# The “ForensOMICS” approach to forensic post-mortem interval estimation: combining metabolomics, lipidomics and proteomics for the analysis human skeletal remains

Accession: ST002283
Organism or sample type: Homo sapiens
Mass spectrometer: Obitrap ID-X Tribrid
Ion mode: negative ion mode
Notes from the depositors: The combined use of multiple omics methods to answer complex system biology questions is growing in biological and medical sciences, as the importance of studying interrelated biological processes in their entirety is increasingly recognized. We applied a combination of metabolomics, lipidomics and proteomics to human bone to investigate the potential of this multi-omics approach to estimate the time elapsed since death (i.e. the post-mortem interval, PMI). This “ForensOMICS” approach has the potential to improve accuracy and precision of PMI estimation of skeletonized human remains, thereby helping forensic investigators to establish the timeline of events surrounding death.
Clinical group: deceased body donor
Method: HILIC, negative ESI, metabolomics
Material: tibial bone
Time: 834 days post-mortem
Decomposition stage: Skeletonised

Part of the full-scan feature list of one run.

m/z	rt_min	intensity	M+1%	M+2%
397.280	1.83	3.2e4	-	-
423.007	1.83	3.1e4	-	-
548.335	1.83	2.8e4	-	-
591.314	1.83	2.7e4	-	-
446.904	1.84	1.3e5	-	-
369.249	1.84	7.5e4	-	-
385.243	1.84	7.0e4	-	-
565.334	1.84	6.7e4	-	-
375.143	1.84	6.4e4	-	-
400.907	1.84	5.9e4	-	-
438.269	1.84	5.4e4	-	-
425.275	1.84	5.2e4	-	-
470.297	1.84	4.7e4	-	-
377.002	1.84	4.6e4	-	-
671.415	1.84	4.4e4	-	-
489.266	1.84	4.0e4	-	-
562.227	1.84	3.9e4	-	-
567.279	1.84	3.7e4	-	-
423.164	1.84	3.7e4	-	-
363.214	1.84	3.4e4	-	-
463.325	1.85	1.6e5	31	-
378.916	1.85	1.4e5	-	-
724.870	1.85	1.1e5	-	-
514.891	1.85	1.1e5	-	-
660.263	1.85	9.5e4	-	-
383.228	1.85	8.8e4	-	-
395.228	1.85	8.4e4	-	-
560.285	1.85	6.2e4	-	-
366.142	1.85	6.2e4	-	-
487.001	1.85	6.1e4	-	-
472.312	1.85	5.9e4	-	-
728.249	1.85	5.1e4	-	-
371.228	1.85	5.0e4	-	-
647.177	1.85	4.2e4	-	-
398.228	1.85	4.1e4	-	-
374.905	1.85	4.0e4	-	-
521.308	1.85	3.6e4	-	-
354.029	1.85	3.5e4	-	-
488.325	1.85	3.5e4	-	-
454.301	1.85	3.3e4	-	-
401.923	1.85	3.2e4	-	-
373.244	1.85	3.2e4	-	-
407.201	1.85	2.9e4	-	-
473.290	1.85	2.8e4	-	-
469.911	1.85	2.8e4	-	-
582.878	1.86	1.1e5	-	-
468.895	1.86	9.8e4	-	-
508.263	1.86	6.9e4	-	-
650.866	1.86	6.8e4	-	-
604.869	1.86	6.5e4	-	-
385.937	1.86	5.2e4	-	-
526.865	1.86	5.1e4	-	-
672.856	1.86	4.8e4	-	-
458.877	1.86	4.6e4	-	-
441.267	1.86	3.5e4	-	-
409.244	1.86	2.8e4	-	-
375.039	1.87	3.0e4	-	-
413.275	1.87	2.9e4	-	-
860.843	1.88	3.1e4	-	-
733.106	1.89	8.5e4	31	-
510.879	1.89	4.5e4	-	-
441.250	1.90	1.0e5	-	-
670.411	1.90	6.7e4	41	-
653.410	1.90	5.6e4	-	-
415.290	1.90	4.3e4	-	-
660.386	1.90	3.7e4	-	-
771.542	1.91	1.0e5	64	-
485.276	1.91	8.7e4	-	-
801.093	1.91	7.3e4	-	-
651.374	1.91	7.2e4	-	-
698.442	1.91	6.2e4	-	-
729.495	1.91	5.1e4	-	-
699.449	1.91	5.1e4	-	-
510.285	1.91	4.2e4	-	-
625.324	1.91	3.9e4	64	-
659.102	1.91	3.3e4	-	-
409.144	1.91	3.3e4	-	-
597.132	1.92	1.3e5	31	-
395.242	1.92	1.3e5	34	-
665.119	1.92	9.8e4	41	-
511.078	1.92	5.8e4	50	-
673.355	1.92	5.2e4	-	-
869.080	1.92	4.8e4	-	-
713.468	1.92	4.6e4	56	-
660.338	1.92	4.2e4	-	-
737.558	1.92	3.6e4	-	-
410.160	1.92	3.6e4	-	-
791.263	1.92	3.0e4	-	-
545.119	1.92	3.0e4	-	-
621.130	1.93	1.1e5	27	72
515.235	1.93	6.8e4	25	46
510.233	1.93	6.0e4	-	-
488.294	1.93	5.2e4	-	-
455.140	1.93	4.9e4	-	-
623.472	1.93	4.1e4	49	-
383.142	1.93	4.0e4	-	-
603.088	1.93	3.2e4	-	-
591.114	1.93	2.8e4	-	-
530.275	1.94	1.5e5	43	-
624.319	1.94	7.7e4	-	-
372.065	1.94	7.6e4	-	-
619.133	1.94	7.2e4	-	-
389.075	1.94	5.0e4	-	-
870.484	1.94	4.2e4	-	-
523.127	1.94	3.5e4	-	-
579.066	1.94	2.9e4	-	-
677.409	1.94	2.9e4	67	-
359.186	1.95	5.7e4	-	-
667.426	1.95	5.6e4	-	-
445.131	1.95	3.2e4	-	-
727.483	1.95	2.8e4	-	-
487.290	1.96	1.4e5	-	-
688.414	1.96	5.2e4	53	46
638.334	1.96	3.8e4	-	-
679.134	1.96	3.6e4	-	-
751.573	1.96	3.4e4	-	-
554.332	1.96	3.2e4	-	-
475.173	1.97	1.5e5	19	-
681.441	1.97	7.5e4	60	-
423.179	1.97	7.4e4	-	-
611.147	1.97	5.6e4	-	-
375.023	1.97	4.7e4	-	-
665.388	1.97	4.4e4	-	-
604.350	1.97	3.3e4	-	-
357.012	1.97	3.3e4	-	-
387.285	1.98	1.4e5	22	-
543.160	1.98	8.7e4	-	-
433.010	1.98	5.3e4	-	-
590.296	1.98	5.1e4	47	-
441.263	1.98	3.9e4	-	-
547.311	1.98	3.0e4	-	-
439.352	1.99	1.2e5	-	-
496.305	1.99	1.0e5	30	-
625.448	1.99	8.8e4	50	-
507.028	1.99	7.5e4	-	-
365.229	1.99	5.7e4	-	-
553.330	1.99	4.9e4	-	-
647.430	1.99	4.2e4	-	-
539.091	1.99	3.5e4	-	-
743.511	1.99	3.5e4	-	-
671.472	2.00	1.6e5	49	16
637.486	2.00	8.3e4	49	-
591.462	2.00	8.2e4	-	-
707.181	2.00	7.2e4	-	-
695.456	2.00	7.0e4	45	-
785.558	2.00	6.2e4	-	-
497.026	2.00	5.7e4	43	-
627.461	2.00	5.2e4	-	-
421.028	2.00	5.2e4	-	-
557.263	2.00	5.1e4	-	-
679.405	2.00	4.7e4	-	-
613.444	2.00	4.5e4	-	-
456.342	2.00	4.5e4	-	-
498.321	2.00	3.8e4	-	-
455.336	2.00	3.3e4	-	-
741.499	2.00	3.2e4	-	-
699.073	2.00	3.0e4	-	-
583.369	2.00	2.9e4	-	-
485.067	2.00	2.9e4	-	-
605.479	2.01	1.5e5	46	14
521.081	2.01	1.5e5	42	30
661.446	2.01	1.5e5	39	-
368.185	2.01	1.4e5	31	-
729.433	2.01	9.0e4	-	-
595.492	2.01	6.9e4	42	-
362.235	2.01	4.6e4	-	-
577.163	2.01	4.5e4	-	-
524.248	2.01	4.4e4	-	-
509.148	2.01	4.2e4	-	-
683.420	2.01	3.9e4	-	-
397.156	2.01	3.3e4	-	-
730.328	2.01	3.3e4	-	-
437.165	2.01	3.1e4	-	-
424.176	2.01	3.1e4	-	-
1051.677	2.01	3.0e4	67	-
433.216	2.01	2.8e4	-	-
365.216	2.02	1.2e5	-	-
639.194	2.02	1.1e5	-	-
510.305	2.02	6.5e4	-	-
463.093	2.02	5.0e4	-	-
791.529	2.02	4.7e4	77	-
797.420	2.02	4.2e4	-	-
440.355	2.02	4.1e4	-	-
491.228	2.02	3.9e4	-	-
602.086	2.02	3.7e4	-	-
894.458	2.02	3.2e4	-	-
415.268	2.02	3.1e4	-	-
743.602	2.02	3.0e4	-	-
769.150	2.02	2.9e4	-	-
585.097	2.03	1.5e5	52	28
585.341	2.03	7.5e4	41	-
525.377	2.03	5.9e4	-	-
451.206	2.03	4.2e4	-	-
459.147	2.03	4.1e4	-	-
527.241	2.03	4.0e4	-	-
575.068	2.03	3.2e4	-	-
687.476	2.03	2.8e4	-	-
509.176	2.04	9.3e4	37	-
509.099	2.04	8.4e4	36	-
441.188	2.04	6.5e4	-	-
